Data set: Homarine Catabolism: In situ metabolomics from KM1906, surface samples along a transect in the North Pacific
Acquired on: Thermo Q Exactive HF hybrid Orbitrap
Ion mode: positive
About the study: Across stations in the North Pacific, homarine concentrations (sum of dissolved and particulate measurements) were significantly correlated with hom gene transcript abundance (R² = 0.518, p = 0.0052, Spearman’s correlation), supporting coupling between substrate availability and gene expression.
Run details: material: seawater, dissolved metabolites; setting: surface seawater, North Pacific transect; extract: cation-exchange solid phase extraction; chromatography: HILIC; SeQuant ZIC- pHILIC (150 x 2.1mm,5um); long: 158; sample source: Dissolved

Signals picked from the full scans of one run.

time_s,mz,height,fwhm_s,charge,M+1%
938,318.939,5.1e4,175,-,-
938,280.163,1.5e4,12,-,-
940,112.095,1.6e4,22,-,-
941,164.971,2.2e4,69,-,-
941,379.902,1.5e4,34,-,-
941,227.201,1.5e4,55,-,-
944,390.964,4.7e4,156,-,-
944,113.060,1.9e4,82,-,-
945,435.951,2.5e4,109,-,-
945,124.041,1.7e4,19,-,-
945,604.821,1.6e4,19,-,-
946,392.960,4.1e4,160,-,-
946,175.054,1.6e4,64,-,-
947,284.295,1.8e4,67,-,-
947,678.827,1.5e4,22,-,-
947,521.875,1.7e4,21,-,-
947,230.916,1.5e4,17,-,-
948,591.923,1.6e4,40,-,-
949,77.039,3.2e4,45,-,-
949,138.091,1.5e4,14,-,-
950,97.051,1.8e4,21,-,-
950,101.079,1.5e4,30,-,-
951,176.962,2.0e4,125,-,-
951,70.041,1.6e4,17,-,-
951,660.816,1.6e4,31,-,-
951,108.045,1.5e4,13,-,-
952,469.938,6.3e4,154,-,-
952,109.076,1.7e4,69,-,-
953,100.040,1.9e4,275,-,-
953,172.097,1.7e4,55,-,-
953,213.160,1.6e4,27,-,-
953,144.081,1.5e4,43,-,-
954,229.199,1.5e4,60,-,-
955,596.878,2.5e4,119,-,-
955,93.070,1.8e4,63,-,-
955,135.067,1.6e4,42,-,-
955,128.082,1.5e4,38,-,-
956,124.097,1.9e4,49,-,-
956,210.196,1.7e4,48,-,-
956,151.097,1.6e4,21,-,-
957,381.880,2.1e4,181,-,-
957,195.088,1.7e4,95,-,-
957,202.144,1.6e4,142,-,-
957,227.476,1.6e4,18,-,-
958,522.872,3.4e4,76,-,-
958,127.087,1.8e4,72,-,-
958,185.154,1.7e4,39,-,-
958,517.904,1.5e4,47,-,-
959,556.843,1.7e4,41,-,-
960,518.901,2.6e4,81,-,-
960,656.845,2.0e4,152,-,-
960,81.070,1.8e4,26,-,-
960,340.348,1.7e4,28,-,-
960,480.858,1.6e4,12,-,-
960,117.139,1.6e4,10,-,-
960,150.091,1.5e4,22,-,-
960,460.854,1.5e4,58,-,-
960,477.869,1.5e4,23,-,-
961,343.154,1.5e4,14,-,-
963,159.065,2.1e4,44,-,-
963,77.039,3.1e4,15,-,-
963,124.041,1.7e4,25,-,-
964,107.967,1.5e4,18,-,-
966,133.097,3.4e4,42,-,-
967,476.891,2.3e4,71,-,-
967,471.936,1.9e4,82,-,-
967,577.871,1.5e4,30,-,-
968,393.958,2.6e4,87,-,-
968,674.856,1.6e4,30,-,-
968,423.904,1.5e4,40,-,-
969,422.912,1.6e4,61,-,-
969,211.169,1.5e4,30,-,-
970,215.164,1.6e4,35,-,-
971,77.039,2.8e4,6,-,-
971,451.928,1.7e4,48,-,-
973,591.923,1.8e4,25,-,-
973,521.876,1.7e4,38,-,-
974,151.097,1.7e4,12,-,-
974,121.101,1.6e4,11,-,-
974,581.842,1.5e4,19,-,-
975,456.883,3.5e4,117,-,-
975,470.938,2.4e4,116,-,-
975,294.972,1.6e4,50,-,-
975,506.853,1.6e4,24,-,-
975,419.992,1.5e4,10,-,-
976,440.906,3.0e4,40,-,-
976,504.862,2.6e4,123,-,-
976,202.180,1.6e4,27,-,-
977,513.946,2.0e4,87,-,-
978,313.983,4.2e4,87,-,-
978,500.890,3.4e4,53,-,-
978,61.048,1.6e4,25,-,-
979,398.913,3.4e4,94,-,-
979,153.127,1.9e4,135,-,-
979,124.040,1.8e4,23,-,-
980,578.868,3.1e4,127,-,-
980,244.933,4.1e4,97,-,-
980,113.060,1.8e4,22,-,-
980,604.821,1.6e4,62,-,-
980,66.035,1.5e4,18,-,-
